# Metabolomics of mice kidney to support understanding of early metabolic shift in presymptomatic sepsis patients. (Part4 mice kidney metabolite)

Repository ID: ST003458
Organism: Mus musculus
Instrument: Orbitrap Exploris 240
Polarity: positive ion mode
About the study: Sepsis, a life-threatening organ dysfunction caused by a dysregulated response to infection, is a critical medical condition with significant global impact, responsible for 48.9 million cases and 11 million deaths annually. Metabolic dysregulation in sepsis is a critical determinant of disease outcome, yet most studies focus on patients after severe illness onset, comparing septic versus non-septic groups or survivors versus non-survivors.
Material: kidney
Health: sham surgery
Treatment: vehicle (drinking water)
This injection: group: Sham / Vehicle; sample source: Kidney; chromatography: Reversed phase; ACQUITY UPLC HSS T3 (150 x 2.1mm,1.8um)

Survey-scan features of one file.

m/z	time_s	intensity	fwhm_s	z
289.116	372	3.9e6	3	1
155.154	373	6.1e6	3	1
146.118	373	5.9e6	3	-
473.761	373	4.2e6	3	2
462.890	373	3.5e6	3	3
86.096	373	3.1e6	5	-
693.832	373	3.1e6	3	2
300.200	373	5.8e6	3	2
569.312	373	5.6e6	3	2
283.175	373	3.5e6	3	1
246.170	374	4.5e6	3	1
263.142	375	3.4e6	3	1
217.155	376	1.7e7	3	1
261.127	376	7.1e6	3	1
277.118	376	3.3e6	3	1
295.129	376	3.2e6	3	1
378.248	377	5.2e6	3	2
520.964	378	7.9e6	3	3
231.170	379	7.1e7	3	1
461.334	379	8.1e6	3	1
217.155	380	1.2e7	3	1
368.229	380	1.1e7	3	1
253.152	380	5.1e6	3	1
380.218	380	3.3e6	3	1
237.123	380	6.5e6	3	1
456.743	382	1.2e7	3	2
114.091	382	4.3e6	3	-
563.851	382	4.5e6	3	2
344.228	382	3.9e6	3	-
265.155	383	6.4e6	3	1
634.315	384	1.8e7	3	3
475.988	384	3.3e6	3	2
476.239	384	3.1e6	3	-
120.081	384	3.7e6	3	-
180.102	385	1.0e7	3	1
490.287	385	3.2e6	3	-
649.341	386	7.6e6	3	2
263.142	386	5.8e6	3	1
544.789	386	3.7e6	3	2
474.329	386	3.0e6	3	1
512.300	387	1.9e7	3	3
767.947	387	1.2e7	3	2
672.010	387	1.0e7	3	3
295.165	387	5.0e6	3	1
780.947	387	3.3e6	3	2
234.134	388	1.5e8	3	1
256.116	388	2.6e7	3	1
104.071	388	1.3e7	3	1
489.242	388	6.0e6	3	1
216.123	388	3.0e6	3	-
202.107	388	2.9e6	3	-
245.186	389	1.4e7	3	1
388.254	389	6.1e6	3	1
276.134	389	4.7e6	3	-
658.360	389	3.7e6	3	2
450.761	390	4.1e6	3	2
472.324	390	6.3e7	3	1
458.309	390	2.7e7	3	1
263.142	390	8.2e6	3	1
478.319	390	8.0e6	3	2
559.672	390	4.2e6	3	3
265.155	392	2.7e7	3	1
787.955	392	5.0e6	3	2
274.176	393	3.9e6	3	-
636.826	393	3.6e6	3	2
485.327	394	8.2e6	3	2
738.716	394	4.9e6	3	3
554.539	394	3.0e6	3	-
478.272	394	3.0e6	3	2
231.170	395	2.0e7	3	1
656.350	395	7.1e6	3	2
304.166	395	5.0e6	3	-
251.139	395	4.2e6	3	-
432.281	395	3.3e6	3	1
703.900	396	3.4e6	3	2
245.186	396	4.4e7	3	1
267.168	396	4.0e6	3	1
346.234	396	3.5e6	3	-
489.365	396	3.5e6	3	-
558.832	396	3.1e6	3	2
373.281	397	1.5e7	3	1
848.767	397	9.9e6	3	3
637.078	397	5.0e6	3	2
636.827	397	4.4e6	3	2
274.176	397	4.4e6	3	1
549.783	397	3.0e6	3	2
401.287	398	2.4e7	3	1
716.895	398	1.4e7	3	2
478.265	398	9.9e6	3	3
233.150	398	3.8e6	3	-
640.581	398	6.3e6	3	-
853.439	398	6.3e6	3	3
194.081	398	4.9e6	3	-
671.446	398	4.2e6	3	-
640.331	398	4.0e6	3	2
657.675	399	7.3e6	3	3
377.146	399	5.2e6	3	-
212.118	400	4.9e6	3	-
675.387	400	4.7e6	3	3
604.985	400	2.0e7	3	3
483.762	400	7.4e6	3	2
316.223	400	4.1e6	3	1
238.099	401	5.4e6	3	-
245.186	402	6.8e7	3	1
430.244	402	1.0e7	3	1
217.155	402	8.0e6	3	1
489.365	402	7.6e6	3	-
267.168	402	6.2e6	3	1
86.096	402	3.8e6	3	-
582.810	402	6.2e7	3	1
776.410	402	4.9e7	3	3
582.559	402	4.9e7	3	2
583.311	402	2.0e7	3	-
804.414	402	1.2e7	3	2
804.664	402	9.4e6	3	-
297.127	402	7.3e6	3	-
804.163	402	5.9e6	3	1
596.290	402	3.5e6	3	2
588.306	402	3.4e6	3	-
783.737	402	3.3e6	3	3
643.933	402	3.3e6	3	-
596.039	402	3.2e6	3	2
671.050	402	3.2e6	3	3
586.314	403	7.7e6	3	2
586.063	403	6.5e6	3	2
332.218	403	6.2e6	3	-
781.082	403	5.2e6	3	3
674.051	403	3.1e6	3	3
696.170	403	5.1e6	3	2
247.165	403	4.5e6	3	1
670.916	403	3.6e6	3	2
695.919	403	3.2e6	3	2
257.150	403	3.0e6	3	-
318.181	404	4.9e6	3	-
407.266	404	3.7e6	3	1
263.142	405	4.8e6	3	-
807.918	405	3.2e6	3	2
646.536	405	3.1e6	3	-
251.139	405	3.7e6	3	-
683.338	405	3.2e6	3	3
662.884	405	3.1e6	3	2
279.170	406	2.2e7	3	1
606.315	407	1.3e7	3	2
677.379	407	6.4e6	3	2
362.208	407	6.2e6	3	1
733.128	407	3.5e6	3	2
558.659	407	4.6e6	3	3
764.411	407	2.9e6	3	2
330.239	409	1.5e7	3	1
352.221	409	6.1e6	3	-
277.158	409	3.5e6	3	-
318.181	409	1.2e7	3	1
559.984	409	5.9e6	3	3
279.170	411	4.2e7	4	1
604.009	411	2.1e7	3	3
714.902	411	1.6e7	3	2
696.796	411	5.3e6	3	-
696.596	411	5.2e6	3	-
301.152	411	4.8e6	4	1
870.493	411	3.8e6	3	2
696.997	411	3.8e6	3	-
733.712	411	3.7e6	3	3
170.117	411	3.6e6	3	-
696.395	411	2.9e6	3	-
648.365	411	5.9e6	3	2
668.113	412	3.8e6	3	2
806.928	413	2.9e6	4	2
705.884	413	5.3e6	3	2
695.370	413	3.7e6	3	3
159.065	414	4.5e6	3	-
236.113	414	3.3e6	3	-
309.181	415	4.0e6	4	1
581.325	415	3.7e6	4	2
245.186	415	5.5e7	5	1
217.107	415	5.8e6	3	-
558.289	415	5.1e6	3	2
313.155	415	4.4e6	3	-
489.365	415	4.1e6	3	1
267.168	415	3.8e6	5	-
146.118	415	3.4e6	3	-
652.828	415	3.2e6	3	2
686.722	416	1.2e7	3	3
825.433	416	7.4e6	3	3
784.753	416	6.3e6	3	3
318.181	416	4.4e6	3	-
502.786	416	4.3e6	3	2
619.578	417	1.7e7	3	-
733.085	417	1.4e7	3	3
619.327	417	1.3e7	3	2
620.079	417	6.1e6	3	-
639.364	417	3.5e6	3	3
662.857	417	2.3e7	3	2
673.849	417	3.1e6	3	2
415.292	419	8.7e6	3	1
536.338	419	1.9e7	3	2
435.240	419	4.7e6	3	2
279.170	419	4.3e6	4	-
344.255	420	1.0e7	3	1
618.888	420	8.0e6	3	2
366.237	420	4.0e6	3	1
826.852	420	3.0e6	3	-
826.936	420	2.9e6	3	-
570.847	421	3.4e6	3	2
529.330	423	3.3e7	3	2
778.431	423	8.4e6	3	3
277.158	423	7.8e6	3	1
967.517	423	6.0e6	3	-
967.267	423	4.7e6	3	2
774.216	423	4.6e6	3	-
665.694	423	4.4e6	3	3
774.016	423	4.1e6	3	-
774.416	423	3.3e6	3	-
721.067	425	6.4e6	3	3
689.374	425	9.9e6	3	3
721.233	425	8.3e6	3	-
865.278	425	6.6e6	3	-
865.479	425	5.3e6	3	-
865.077	425	4.5e6	3	1
721.567	425	4.2e6	3	-
865.679	425	3.6e6	3	-
720.898	425	3.0e6	3	1
540.304	426	4.3e7	3	2
827.434	426	1.3e7	3	2
846.067	426	4.1e6	3	-
838.425	426	3.3e6	3	2
845.967	426	3.1e6	3	-
769.244	426	2.9e6	3	-
708.933	427	1.4e7	3	2
825.212	427	3.4e6	3	-
971.022	427	5.5e6	3	-
777.018	427	5.4e6	3	-
970.771	427	5.3e6	3	2
776.818	427	4.8e6	3	-
777.219	427	3.9e6	3	-
971.522	427	3.0e6	3	-
259.202	428	3.7e7	5	1
745.578	428	1.1e7	3	3
894.692	428	8.1e6	3	-
894.892	428	7.6e6	3	-
845.918	428	6.9e6	3	2
895.093	428	6.4e6	3	-
281.184	428	3.2e6	5	1
894.291	428	3.0e6	3	-
745.744	429	1.4e7	3	-
746.079	429	8.3e6	3	-
894.492	429	6.1e6	3	1
507.318	429	4.7e6	3	1
745.411	429	4.3e6	3	1
564.281	429	3.6e6	3	3
352.160	429	2.3e7	3	1
275.113	429	1.2e7	3	1
807.454	429	4.7e6	3	-
807.203	429	4.5e6	3	2
357.116	429	2.9e6	3	-
697.899	430	5.6e6	3	2
764.745	430	4.6e6	3	-
698.149	430	4.3e6	3	-
764.856	430	3.9e6	3	-
688.471	430	3.4e6	3	-
764.633	430	3.1e6	3	3
688.371	430	3.1e6	4	-
697.648	430	2.9e6	3	-
777.421	430	4.6e6	3	-
699.680	430	3.7e6	3	-
647.849	431	1.3e7	3	2
647.598	431	8.7e6	3	2
209.201	431	5.6e6	3	-
834.442	431	4.3e6	3	2
699.780	431	3.7e6	3	-
699.880	431	3.5e6	3	-
777.309	431	3.4e6	4	-
777.198	431	3.1e6	3	3
840.227	432	6.9e6	4	2
672.384	432	5.3e6	3	-
711.088	432	3.6e6	3	-
711.188	432	3.5e6	3	-
701.404	432	3.4e6	3	-
672.183	432	3.3e6	3	1
672.784	432	3.3e6	3	-
672.584	432	4.7e6	4	-
839.977	432	3.6e6	4	2
789.986	432	3.5e6	3	-
789.874	432	3.5e6	4	-
710.988	432	3.4e6	3	-
251.185	432	3.2e6	5	1
726.659	432	3.2e6	3	-
726.802	432	3.0e6	3	-
756.629	433	9.1e6	3	-
756.429	433	7.9e6	3	1
756.830	433	7.3e6	3	-
547.312	433	5.7e6	3	2
756.228	433	4.2e6	3	1
218.211	433	3.9e6	3	-
945.285	433	3.8e6	3	2
630.693	433	3.6e6	3	-
945.535	433	3.5e6	3	-
757.031	433	3.0e6	3	-
630.525	433	2.9e6	3	3
293.186	434	2.3e7	3	1
749.425	434	7.7e6	3	3
897.994	434	6.0e6	3	2
782.614	434	3.6e6	3	-
598.998	434	3.0e6	3	3
782.714	434	3.5e6	3	-
782.513	434	3.5e6	3	-
613.429	436	7.8e6	3	1
669.112	436	5.3e6	3	-
603.670	436	4.2e6	3	3
668.861	436	3.7e6	3	2
905.002	436	3.1e6	3	2
690.870	437	3.3e6	3	2
651.353	438	3.7e6	3	-
163.133	439	1.2e7	3	1
107.070	439	5.2e6	3	-
89.060	439	3.6e6	3	-
358.270	440	4.2e6	3	1
171.149	443	2.1e7	3	1
322.210	443	3.4e6	3	-
300.228	443	3.1e6	3	-
200.164	444	5.8e6	3	-
627.445	444	2.1e7	3	1
243.088	444	3.9e6	3	-
828.946	446	6.3e6	3	2
663.359	446	5.4e6	3	-
663.559	446	5.0e6	3	-
761.734	446	3.8e6	5	3
828.696	446	3.4e6	3	2
663.760	446	3.2e6	3	-
700.267	446	5.3e6	3	-
778.518	446	4.1e6	3	-
728.606	447	2.2e7	3	-
728.406	447	2.1e7	3	-
728.807	447	1.6e7	3	-
814.691	447	1.5e7	3	2
652.155	447	1.5e7	3	-
651.954	447	1.4e7	3	-
814.941	447	1.4e7	3	-
778.073	447	1.1e7	3	-
778.185	447	1.1e7	3	-
728.205	447	1.1e7	3	1
652.355	447	9.9e6	3	-
729.008	447	9.5e6	3	-
777.962	447	8.7e6	3	3
607.340	447	8.2e6	3	-
814.440	447	8.2e6	3	1
651.754	447	8.1e6	3	-
910.506	447	7.9e6	3	-
607.173	447	7.9e6	3	3
875.206	447	7.1e6	3	-
875.332	447	7.1e6	3	-
700.367	447	6.3e6	3	-
700.467	447	6.3e6	3	-
875.456	447	5.7e6	3	-
700.568	447	5.5e6	4	-
778.407	447	5.5e6	3	-
875.081	447	5.5e6	4	2
652.555	447	4.6e6	3	-
777.850	447	4.1e6	3	-
700.668	447	4.0e6	3	-
910.004	447	3.7e6	3	-
607.006	447	3.5e6	3	-
875.707	447	3.0e6	3	-
910.255	448	8.3e6	3	2
911.007	448	3.9e6	3	-
607.674	448	3.5e6	3	-
748.420	448	8.4e6	3	-
748.219	448	5.8e6	3	-
748.620	448	4.8e6	3	-
748.820	448	3.6e6	3	-
797.445	449	5.2e6	3	-
664.538	449	4.4e6	4	3
797.645	449	3.9e6	5	-
664.705	449	3.8e6	4	-
797.244	449	3.5e6	7	-
797.844	449	2.9e6	3	-
771.036	450	4.9e8	3	1
770.837	450	4.5e8	3	1
771.236	450	4.0e8	3	1
642.698	450	3.0e8	3	1
642.532	450	2.6e8	3	3
771.436	450	2.3e8	3	1
770.637	450	2.1e8	3	1
643.031	450	1.3e8	3	-
642.365	450	1.2e8	3	1
963.543	450	7.0e7	3	1
963.293	450	6.7e7	3	2
964.045	450	3.5e7	3	-
963.043	450	3.4e7	3	-
775.432	450	2.6e7	3	-
775.232	450	2.4e7	3	1
775.633	450	1.9e7	3	-
551.028	450	1.6e7	3	-
781.820	450	1.3e7	3	-
550.885	450	1.3e7	3	-
646.361	450	1.3e7	3	-
551.171	450	1.3e7	3	-
646.194	450	1.2e7	3	3
775.833	450	1.2e7	3	-
775.031	450	1.0e7	3	1
781.619	450	1.0e7	3	1
